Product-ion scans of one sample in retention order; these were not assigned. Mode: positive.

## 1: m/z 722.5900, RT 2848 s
# mass Int.
184.0720 100.0
185.0755 26.9
186.0762 11.8

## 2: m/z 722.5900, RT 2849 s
# mass Int.
184.0237 100.0
185.0129 30.0
186.0039 12.3
359.2527 2.5
364.2428 7.8
607.4266 2.6
663.4777 45.0

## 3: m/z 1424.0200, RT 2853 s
# mass Int.
479.1689 5.6
677.4553 4.4
678.4103 14.9
690.7864 7.0
703.7406 10.1
704.6167 38.7
706.6113 100.0
717.7762 3.9
718.6053 85.5
719.9763 15.8
720.7495 27.9
721.6344 28.8
722.6103 7.8
732.7369 14.0
733.7976 4.9
734.6256 8.6
746.7316 25.6
759.6058 4.4
760.8618 3.4
804.0875 5.8
844.6975 3.9
845.6715 4.2
887.8427 7.2
889.6124 7.5
901.8495 7.5
902.7000 14.6
903.7306 19.1
904.7019 6.7

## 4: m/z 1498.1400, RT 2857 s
# mass Int.
703.5809 22.4
704.7126 24.9
720.6039 27.8
722.6034 34.1
723.7622 27.8
734.8296 14.9
735.6271 26.1
736.7207 25.4
737.6981 14.9
746.5861 19.8
747.8123 40.6
748.8116 79.3
749.7606 100.0
750.6924 90.0
751.7107 32.3
752.9678 18.6
761.6753 19.9
762.6412 17.6
763.6578 33.4
764.7344 17.6
766.7515 21.8
776.7557 23.0
777.8783 42.9
780.6107 20.8
794.6094 17.7
795.5945 16.7
978.8271 21.3
1439.2899 28.6

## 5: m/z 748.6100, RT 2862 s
# mass Int.
184.0369 100.0
185.0217 29.5
186.0186 11.0
364.2476 6.4
385.2638 2.8

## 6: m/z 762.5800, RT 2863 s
# mass Int.
184.0179 100.0
185.0196 28.5
186.0374 12.0
378.2112 3.4
577.6381 3.3

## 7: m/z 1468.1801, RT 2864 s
# mass Int.
720.6011 68.7
721.6240 99.4
722.6036 49.4
734.5972 12.0
735.6053 16.7
736.6930 7.9
746.6250 53.4
747.6381 100.0
748.6425 63.9
749.7229 2.7
760.6988 8.2
761.7407 19.0
762.7133 12.8
903.7144 3.4
904.6323 8.0
905.8854 7.6
929.7712 3.7
930.7955 9.6
931.7517 7.6
1409.2434 12.0

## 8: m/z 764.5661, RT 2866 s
# mass Int.
102.1269 100.0
184.0716 47.0
185.0748 10.7
186.0759 10.8
378.2770 2.1
387.2842 7.7

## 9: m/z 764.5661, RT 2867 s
# mass Int.
184.0192 35.4
185.0137 9.8
186.0872 11.1
373.3486 5.4
378.2852 100.0
379.2720 3.9
387.3027 37.2
392.2952 14.6
404.2841 10.0
406.3421 7.9
579.6345 8.5
623.5416 56.0
624.4195 2.0
663.5475 10.4
705.5296 2.7
721.4803 2.3
746.5970 22.0
747.5837 2.5

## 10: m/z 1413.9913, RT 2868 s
# mass Int.
627.4120 6.1
679.6841 8.7
680.5486 16.0
691.6064 12.6
692.5250 31.3
693.5823 14.9
694.7161 18.8
705.6038 7.8
706.7374 34.6
707.8760 7.7
720.8522 10.8
721.9916 25.1
722.7758 100.0
723.6479 12.0
734.7500 17.3
735.7189 16.1
777.8673 10.4
876.6967 6.9
877.6213 11.7
905.6829 8.2
1266.8790 19.7
1355.4225 4.0

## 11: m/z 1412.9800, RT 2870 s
# mass Int.
691.7452 4.6
692.7583 65.6
693.6443 100.0
694.5522 5.3
706.6879 14.1
707.6742 11.5
720.6056 69.4
721.6510 70.5
722.4538 2.3
734.5876 15.2
735.8220 19.9
746.6552 12.7
765.7200 6.9
861.6124 4.6
875.6818 10.0
878.4113 3.4
903.4753 13.9
904.8016 7.0
1354.0046 12.1

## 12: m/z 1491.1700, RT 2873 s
# mass Int.
718.6843 11.0
719.6506 8.4
720.6639 10.5
721.6529 9.0
732.6620 2.1
744.6529 64.7
745.6558 64.9
746.6789 100.0
747.6442 97.4
748.4508 3.4
758.7183 10.8
759.6567 10.2
760.6580 12.3
761.6912 11.7
770.6680 7.1
771.6848 9.3
772.6878 17.4
773.6592 18.2
927.6578 5.6
928.7064 8.5
929.8168 4.4
930.7106 6.8
1432.2937 13.3

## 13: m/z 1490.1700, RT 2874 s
# mass Int.
718.6294 7.2
720.6689 9.6
732.6550 2.1
744.6283 61.0
745.7084 3.7
746.6479 100.0
747.6095 2.1
758.6262 11.1
760.6711 10.4
770.6472 8.8
772.6681 16.0
786.7727 2.4
927.7239 6.4
929.7048 4.3
1431.2609 6.2

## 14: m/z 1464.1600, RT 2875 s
# mass Int.
718.6184 58.8
719.6401 3.1
720.6407 47.3
732.6528 11.5
734.6721 5.6
744.6356 31.9
745.7006 2.7
746.6534 100.0
758.6730 6.8
760.6752 13.2
901.6892 7.9
903.7668 2.4
927.7815 3.8
929.7852 4.5
1405.1597 6.7

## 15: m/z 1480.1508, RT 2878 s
# mass Int.
718.6855 2.1
719.7211 5.2
720.6333 100.0
732.4908 2.1
733.6318 4.6
734.6361 32.0
746.6550 38.6
747.7267 6.4
748.6364 7.6
760.6333 76.9
761.6687 5.3
762.6246 3.7
774.6606 15.8
903.7012 3.3
917.7965 2.5
943.7291 9.8
1421.2139 8.3

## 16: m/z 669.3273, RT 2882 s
# mass Int.
277.2307 7.3
295.2416 72.5
339.9429 24.3
557.4609 2.2
613.4618 23.8
650.7726 3.7
652.2520 100.0

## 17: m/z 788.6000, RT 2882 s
# mass Int.
184.0080 100.0
184.9925 21.9
185.9906 5.8
603.5623 16.8

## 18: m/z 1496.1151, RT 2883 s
# mass Int.
720.6780 12.9
721.7268 22.9
722.7089 12.8
723.6643 6.4
734.5554 11.1
735.6503 20.1
736.7026 7.7
746.6937 37.0
747.6768 70.6
748.6455 100.0
749.6547 83.3
750.7061 19.6
760.6729 11.6
761.6573 23.5
762.8121 27.4
763.7476 10.7
764.7148 7.3
773.6644 6.0
774.7120 8.1
775.6456 16.1
776.6990 13.6
789.8070 2.7
930.6780 3.0
931.7643 7.0
932.7906 7.5
1437.2175 21.7

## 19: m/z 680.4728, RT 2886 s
# mass Int.
184.0679 13.6
185.1670 5.3
233.1676 23.8
324.1949 9.6
327.3549 15.8
372.2800 12.0
393.2885 9.1
394.4531 17.3
395.4820 14.2
396.3811 28.2
404.2726 10.7
423.5164 20.7
424.1879 16.3
500.6763 19.0
535.3956 10.4
561.7085 14.6
586.8577 8.6
620.5835 5.1
623.5759 8.7
624.4846 42.9
630.4039 12.5
646.6432 7.5
662.8250 49.5
663.6201 100.0
664.3058 8.5

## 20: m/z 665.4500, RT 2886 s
# mass Int.
439.1986 4.0
440.2027 15.0
441.2054 12.0
495.2623 13.9
496.2646 75.6
497.2675 100.0
551.3262 3.3
552.3277 22.8
553.3297 53.6
609.3931 12.1

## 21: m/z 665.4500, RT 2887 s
# mass Int.
552.3633 5.7
553.3590 12.3
608.4601 21.7
609.3907 100.0
610.0231 5.0

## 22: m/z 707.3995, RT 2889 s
# mass Int.
184.0175 85.2
185.0177 12.1
266.2656 2.2
321.9760 34.8
333.3112 25.5
351.3137 100.0
566.5479 5.5
583.5937 2.4
688.5215 2.3
690.3035 70.9

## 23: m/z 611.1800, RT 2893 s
# mass Int.
91.0567 11.6
149.0435 28.3
150.0424 4.6
167.0533 7.0
221.0824 37.1
222.0836 19.9
225.0407 5.2
239.0928 19.7
240.0932 11.1
267.0016 3.1
268.9768 5.8
269.9765 3.6
281.0476 14.8
282.0490 13.2
285.0069 62.3
286.0073 46.6
299.0590 26.8
300.0596 20.5
344.9732 7.4
345.9729 7.6
355.0665 78.6
356.0670 100.0
400.9818 7.0
401.9809 16.4
416.0320 9.7
418.9910 8.2
419.9925 13.9
498.2645 3.2

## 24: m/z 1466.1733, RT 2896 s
# mass Int.
719.6410 4.1
720.6257 92.1
721.7270 3.9
734.6548 15.2
745.8374 3.0
746.6728 100.0
747.6514 5.7
748.6771 2.7
760.6689 17.0
903.6973 8.3
929.6364 9.4
1407.2471 7.0

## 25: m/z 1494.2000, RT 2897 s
# mass Int.
720.6122 13.2
721.6508 10.2
722.7408 3.9
734.6755 10.8
746.6649 60.4
747.6641 100.0
748.6664 59.9
760.6575 18.4
761.6670 17.7
762.7089 10.5
772.7717 4.9
773.7002 9.9
774.6550 12.5
788.7252 2.2
929.6989 3.5
930.7212 7.4
931.7963 5.4
1435.2987 9.8

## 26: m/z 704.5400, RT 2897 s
# mass Int.
95.0848 3.2
97.1004 2.6
109.1002 2.2
121.1002 2.9
135.1155 3.1
184.0718 100.0
185.0753 9.1
266.2817 6.0
267.2854 6.0
268.2881 2.7
339.2866 29.1
340.2899 48.1
341.2926 32.2
364.2574 6.4
365.2607 9.4
366.2634 4.8

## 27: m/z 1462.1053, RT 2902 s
# mass Int.
308.1705 2.4
476.3549 2.2
692.4369 6.5
702.0040 3.1
716.6238 33.9
718.6261 100.0
720.7646 12.9
730.7815 3.4
732.7072 12.3
734.6167 3.5
742.6932 20.8
744.6124 99.6
746.6112 53.7
756.6064 2.3
758.7560 10.3
760.6674 4.1
761.6412 3.4
770.7865 2.3
772.7584 4.6
831.8611 4.9
899.6135 4.7
901.8490 6.3
909.5685 3.1
927.7333 7.1
1403.2516 8.4

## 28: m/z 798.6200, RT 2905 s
# mass Int.
184.0213 100.0
184.9866 20.1
185.9944 5.1
657.5867 6.2
675.6024 2.1
739.5250 2.9
755.5505 19.3

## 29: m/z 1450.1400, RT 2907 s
# mass Int.
690.6061 29.6
692.7386 6.8
703.5251 28.4
704.6677 52.9
705.4424 14.3
706.6423 45.0
718.6671 100.0
720.7089 40.6
730.5414 16.5
732.6420 86.9
734.7909 11.6
744.7039 31.5
746.7214 99.0
747.6144 57.2
748.3381 15.0
758.6309 5.9
760.7091 20.5
774.8163 17.2
789.6467 7.2
849.6073 7.4
887.6342 7.9
901.6270 11.4
903.7491 7.2
915.7371 7.0
929.7233 29.2
930.6536 44.6
931.6827 5.6
1391.2140 9.9

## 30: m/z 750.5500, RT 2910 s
# mass Int.
184.0667 15.1
185.0437 6.9
186.0648 5.2
359.2673 12.9
361.2929 15.8
364.2741 100.0
365.2924 4.8
387.3061 41.6
390.2866 58.3
391.0237 3.0
392.3240 46.2
412.2717 2.2
609.6000 13.4
707.5690 24.3
732.6046 32.2

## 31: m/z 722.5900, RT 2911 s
# mass Int.
124.9987 3.6
184.0719 100.0
185.0755 26.2
186.0761 11.9

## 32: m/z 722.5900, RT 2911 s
# mass Int.
184.0163 100.0
185.0013 31.3
186.0038 13.0
359.3017 2.1
364.2237 4.9
663.4884 9.8

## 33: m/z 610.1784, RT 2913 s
# mass Int.
91.0566 3.8
149.0435 12.8
167.0542 3.3
221.0822 23.5
239.0925 12.7
268.9760 2.7
281.0484 11.6
285.0071 33.7
299.0590 20.0
344.9731 5.3
355.0664 100.0
400.9812 9.6
415.0337 7.4
418.9908 8.2
497.2667 5.7
498.2703 4.3

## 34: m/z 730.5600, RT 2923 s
# mass Int.
95.0848 4.0
97.1005 3.7
109.1003 3.2
121.1002 3.5
124.9988 4.4
135.1155 3.0
184.0718 100.0
292.2976 4.2
293.3007 5.1
294.3041 2.0
339.2866 11.0
340.2900 17.3
341.2925 9.8
391.2772 3.0

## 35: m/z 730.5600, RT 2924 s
# mass Int.
184.0383 16.8
339.2775 13.0
340.2928 20.7
341.3066 12.7
390.2951 59.8
391.2878 100.0
392.2916 65.4
589.5896 38.2
712.6130 28.5

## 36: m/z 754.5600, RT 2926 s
# mass Int.
361.2809 14.9
362.2842 26.6
363.2808 16.3
364.2632 4.0
365.2601 4.5
366.2646 2.3
390.3213 3.8
391.3799 2.5
392.3079 65.1
393.3068 100.0
394.2987 58.6
613.5991 42.2
695.5144 4.1
736.6165 31.4

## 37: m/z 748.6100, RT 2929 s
# mass Int.
184.0349 100.0
185.0183 26.2
186.0233 10.7
364.2502 18.9
385.2648 7.0
730.5336 3.4

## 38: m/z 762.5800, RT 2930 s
# mass Int.
183.9999 100.0
184.9784 29.9
186.0022 11.0
378.3016 3.7
577.5183 6.3

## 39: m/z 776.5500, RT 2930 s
# mass Int.
184.0085 5.3
385.2794 37.9
390.2744 4.5
392.2730 100.0
392.8766 4.1
635.5844 4.2
758.6024 15.1

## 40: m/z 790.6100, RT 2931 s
# mass Int.
184.0310 50.9
185.0438 13.3
186.0091 4.4
406.3633 7.2
605.5732 100.0
606.3884 2.1
635.6542 2.3
649.5711 16.3
747.5286 2.9

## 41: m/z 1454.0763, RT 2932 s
# mass Int.
693.7159 3.0
706.6890 3.8
707.6409 7.5
708.6658 3.4
719.5817 3.3
720.6211 100.0
721.6029 10.8
722.6508 13.1
732.6680 4.3
733.6614 12.7
734.5983 71.5
735.5955 7.7
736.7190 6.3
746.6188 3.3
747.7594 13.2
748.7291 16.7
749.6245 2.2
760.7488 2.2
761.6825 8.0
762.6870 3.1
890.6823 2.1
903.8011 3.8
917.6721 7.6
1395.1685 10.2

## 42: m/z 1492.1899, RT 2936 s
# mass Int.
720.5732 10.6
732.5911 6.2
734.7164 2.8
744.7632 2.6
745.8511 5.2
746.6383 100.0
747.6494 5.9
748.6792 3.9
760.6661 21.2
772.6660 13.0
774.7242 3.0
786.6730 2.4
929.7495 9.4
1433.2653 4.7

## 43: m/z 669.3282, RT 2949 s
# mass Int.
277.2734 8.2
295.2615 89.4
339.9989 33.5
557.4775 5.2
613.4851 55.0
650.3676 2.8
651.6241 19.2
652.3487 100.0

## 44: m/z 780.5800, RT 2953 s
# mass Int.
91.0536 2.8
93.0694 3.3
95.0848 5.0
105.0689 2.1
107.0844 2.7
119.0846 2.5
121.1005 2.7
124.9986 2.1
133.1001 2.2
146.9807 2.3
184.0718 100.0
294.3129 5.2
295.3155 5.4
387.2856 9.2
388.2888 18.1
389.2922 11.9
392.2895 3.8
393.2921 5.3
394.2945 2.9

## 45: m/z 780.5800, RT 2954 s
# mass Int.
184.0045 6.1
387.3066 23.5
388.3060 41.6
389.2998 27.3
392.3103 68.4
393.2933 100.0
394.2947 48.7
418.3223 3.8
419.3123 6.5
420.3050 4.3
611.5746 5.1
638.6192 2.9
639.6071 26.4
721.5233 4.3
761.6365 7.7
762.6135 32.6

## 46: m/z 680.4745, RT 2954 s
# mass Int.
184.0672 22.9
185.1282 5.5
186.0497 6.8
262.1411 5.0
283.2056 5.4
311.3497 9.5
324.3518 4.1
396.3375 11.3
409.4910 7.3
424.3128 4.1
500.5876 14.3
537.5361 7.9
538.6863 16.1
539.5226 92.6
546.3470 4.2
557.3978 4.5
561.6428 4.9
567.3480 6.1
568.3812 5.6
582.4276 6.4
606.4036 6.0
607.5751 5.9
623.4185 13.3
624.4190 100.0
645.5557 5.7
662.4153 63.6
663.4596 45.8
672.0229 4.7

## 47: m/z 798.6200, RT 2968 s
# mass Int.
184.0075 100.0
185.0041 14.9
186.0116 4.0
657.6324 11.7
755.4996 2.5

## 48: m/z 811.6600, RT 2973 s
# mass Int.
184.0161 100.0
185.0191 3.1
626.6081 2.6
627.5811 5.2
628.5634 13.5
751.5673 33.4
752.5702 85.1
753.5619 7.6
793.6867 20.2

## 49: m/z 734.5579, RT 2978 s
# mass Int.
184.0512 100.0
185.0251 3.9
294.3135 13.0

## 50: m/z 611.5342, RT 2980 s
# mass Int.
201.1579 3.5
203.1249 5.6
221.0548 5.3
267.0749 6.6
269.1986 10.9
281.0513 6.4
285.1758 11.1
289.2449 5.2
305.2976 6.5
307.2632 60.1
311.2344 7.0
312.2481 9.2
339.2818 9.9
340.2642 12.3
355.0469 79.0
356.0555 100.0
357.0622 41.4
371.0840 5.6
372.1756 4.9
373.1223 3.2
453.4096 4.1
519.5336 11.6
537.5585 6.0
555.3596 6.4
576.5418 20.9
578.1517 6.8
593.6522 31.6
594.6440 28.6

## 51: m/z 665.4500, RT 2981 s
# mass Int.
496.2663 4.4
497.2674 10.3
551.3176 3.8
552.3270 41.2
553.3304 100.0
608.3890 19.1
609.3923 99.1
665.4525 33.6

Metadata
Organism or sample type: Homo sapiens
MS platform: LTQ Orbitrap Velos
Preparation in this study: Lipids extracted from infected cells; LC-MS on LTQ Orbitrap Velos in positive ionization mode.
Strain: 2B4
Dose: MOI 5
Method: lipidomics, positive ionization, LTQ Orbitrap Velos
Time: 48 h post-infection
Treatment: icSARS-CoV delta ORF6 mutant infection
Material: cells
Project: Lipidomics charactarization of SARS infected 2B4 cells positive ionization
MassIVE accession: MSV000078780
